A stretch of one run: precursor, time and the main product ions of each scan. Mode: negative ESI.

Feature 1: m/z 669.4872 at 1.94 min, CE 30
mz	abundance
531.4777	11
533.1254	11
533.1619	84
533.1837	42
565.1931	31
577.1575	4
609.1785	59
609.1996	8
669.4925	100

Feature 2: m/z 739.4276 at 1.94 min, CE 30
mz	abundance
275.2018	1
283.2339	7
327.2404	15
377.2418	4
532.4748	6
550.4899	4
657.5006	25
665.4425	3
712.5286	10
712.5505	15
739.4225	100

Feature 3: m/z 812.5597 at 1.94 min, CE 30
mz	abundance
255.2350	1
275.1997	1
303.2286	3
693.4435	1
724.5331	1
738.4980	16
738.5327	9
751.4978	1
751.5516	4
752.5012	1
752.5618	53
752.6055	4
753.5052	1
755.5791	1
762.5520	3
785.5439	6
812.5570	100

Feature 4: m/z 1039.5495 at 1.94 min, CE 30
mz	abundance
272.0728	75
357.2020	19
655.3326	17
695.3183	34
721.3524	79
752.5464	36
979.5262	92
979.5507	20
1039.5482	100

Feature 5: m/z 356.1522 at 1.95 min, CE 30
mz	abundance
57.9773	41
61.9898	100

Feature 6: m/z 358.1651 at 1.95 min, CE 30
mz	abundance
61.9900	100
124.0191	20
143.0922	43
189.0936	25

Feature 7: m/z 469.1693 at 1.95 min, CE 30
mz	abundance
61.9907	20
253.0720	100

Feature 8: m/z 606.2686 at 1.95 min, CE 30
mz	abundance
61.9893	100
254.0941	28
546.2995	13

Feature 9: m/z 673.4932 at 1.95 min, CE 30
mz	abundance
140.0194	4
143.0352	18
253.0830	12
275.1990	68
397.1319	100
415.1513	23
415.1613	23
613.2114	64

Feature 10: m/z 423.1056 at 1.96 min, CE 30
mz	abundance
59.0194	6
112.0437	35
143.0033	20
144.0116	100
265.1445	27

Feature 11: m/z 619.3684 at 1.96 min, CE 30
mz	abundance
421.2744	7
542.3230	9
560.3284	6
590.4862	1
592.3588	100
592.4282	1
619.3715	94

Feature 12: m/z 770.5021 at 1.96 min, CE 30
mz	abundance
155.0699	6
355.2647	18
608.1780	17
685.4958	31
710.5239	100
710.5501	12
712.5397	19

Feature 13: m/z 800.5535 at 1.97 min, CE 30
mz	abundance
277.2179	5
301.2074	3
653.4662	1
679.4736	2
680.4724	4
723.5139	3
725.5358	3
726.5416	100
738.5232	1
738.5466	2
738.5842	1
741.4953	1
750.5436	48
800.5590	14

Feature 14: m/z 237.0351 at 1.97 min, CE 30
mz	abundance
57.0328	9
59.0154	17
61.9893	7
75.0097	5
134.9632	10
158.9604	100

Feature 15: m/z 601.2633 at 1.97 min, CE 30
mz	abundance
59.0129	3
61.9898	6
113.0330	4
253.0898	61
269.1595	31
287.1592	55
305.1696	100
557.2186	86
557.2516	63
601.2625	42

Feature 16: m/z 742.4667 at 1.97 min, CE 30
mz	abundance
60.9945	1
61.9904	1
255.2254	14
279.2245	18
377.2479	2
657.4974	42
680.4814	11
684.4951	7
742.4741	100

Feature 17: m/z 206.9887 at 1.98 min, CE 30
mz	abundance
44.0152	49
44.9997	100
59.0135	29
71.0204	63

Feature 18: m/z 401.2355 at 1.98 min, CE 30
mz	abundance
59.0116	6
59.0183	4
61.9896	100
121.0283	11
221.1099	8

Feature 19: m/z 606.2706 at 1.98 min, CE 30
mz	abundance
61.9892	100
289.1751	16
524.2785	22

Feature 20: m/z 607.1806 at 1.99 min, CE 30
mz	abundance
61.9876	3
293.2111	3
492.3359	2
503.1763	6
531.1668	100
531.2451	3
532.1931	5
547.1609	2
563.1765	12
563.2001	5

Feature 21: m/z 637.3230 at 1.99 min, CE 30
mz	abundance
199.1294	3
464.3051	100
555.2541	7
555.2737	8
557.2274	14

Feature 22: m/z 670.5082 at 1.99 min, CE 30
mz	abundance
59.0135	9
61.9881	12
467.3952	100
534.1713	63
566.2192	24
610.1577	22
610.1837	17
610.1982	33

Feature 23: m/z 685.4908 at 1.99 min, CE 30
mz	abundance
578.2336	5
685.4937	100

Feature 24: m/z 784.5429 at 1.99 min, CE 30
mz	abundance
317.1937	22
327.2439	41
685.5015	11
724.5335	100
732.5501	34
782.0370	46
784.5366	81

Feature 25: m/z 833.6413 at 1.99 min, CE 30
mz	abundance
61.9876	4
61.9905	8
281.2479	21
301.2180	17
712.5237	100
756.6059	48
759.5539	28
759.5875	96
759.6144	59
781.5818	66
781.6152	7

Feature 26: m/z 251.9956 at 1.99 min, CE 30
mz	abundance
61.9880	100

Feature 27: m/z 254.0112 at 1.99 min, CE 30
mz	abundance
61.9894	100
79.9571	11

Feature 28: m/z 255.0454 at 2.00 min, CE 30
mz	abundance
61.9896	100
75.0072	43
79.9598	51
154.9450	47
157.0860	19
176.9271	40

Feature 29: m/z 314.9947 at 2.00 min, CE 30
mz	abundance
57.9752	25
59.0140	4
61.9892	43
174.9988	22
248.9765	17
255.2214	100

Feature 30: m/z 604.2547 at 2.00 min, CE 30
mz	abundance
61.9900	100
253.0931	47
358.9921	56

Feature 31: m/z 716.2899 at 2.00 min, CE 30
mz	abundance
188.0013	100
190.0101	29
253.0881	39
658.4963	16

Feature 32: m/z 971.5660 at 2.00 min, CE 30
mz	abundance
172.0103	7
188.0002	7
397.1273	25
631.3073	6
911.5499	100
911.5894	23
911.6169	15

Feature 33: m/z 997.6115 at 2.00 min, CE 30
mz	abundance
937.5552	44
937.5968	100
994.3607	46

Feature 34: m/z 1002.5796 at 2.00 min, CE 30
mz	abundance
234.9909	27
235.0102	27
829.5847	100
940.6106	53

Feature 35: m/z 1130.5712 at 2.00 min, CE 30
mz	abundance
172.0066	4
955.5585	10
957.5246	10
957.5775	48
1130.5692	100

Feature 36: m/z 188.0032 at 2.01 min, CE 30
mz	abundance
79.9604	18
99.0084	100

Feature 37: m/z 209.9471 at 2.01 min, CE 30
mz	abundance
42.0009	9
61.9894	100
78.9618	23
94.0298	16
157.9908	30
159.9884	17

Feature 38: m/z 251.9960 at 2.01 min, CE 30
mz	abundance
59.0156	17
61.9897	100
188.0012	15

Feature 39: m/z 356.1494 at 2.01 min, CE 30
mz	abundance
57.9762	37
61.9931	25
120.9427	53
154.9782	100
172.0066	42
183.0992	87

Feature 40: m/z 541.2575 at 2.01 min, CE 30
mz	abundance
61.9887	2
71.0142	3
75.0082	3
113.0210	7
161.0442	2
161.1377	8
187.1517	5
253.0846	18
253.0963	13
287.1636	11
305.1764	100
368.2290	7
527.2622	9
541.2546	9

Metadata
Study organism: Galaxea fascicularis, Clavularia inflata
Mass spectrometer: ABI Sciex 6600 TripleTOF
This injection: method: HILIC, negative mode; time: 72 h; treatment: heat stress (33 °C); material: whole coral holobiont; chromatography: HILIC; ACQUITY UPLC BEH Amide (100 x 2.1mm,1.7um)
Dataset: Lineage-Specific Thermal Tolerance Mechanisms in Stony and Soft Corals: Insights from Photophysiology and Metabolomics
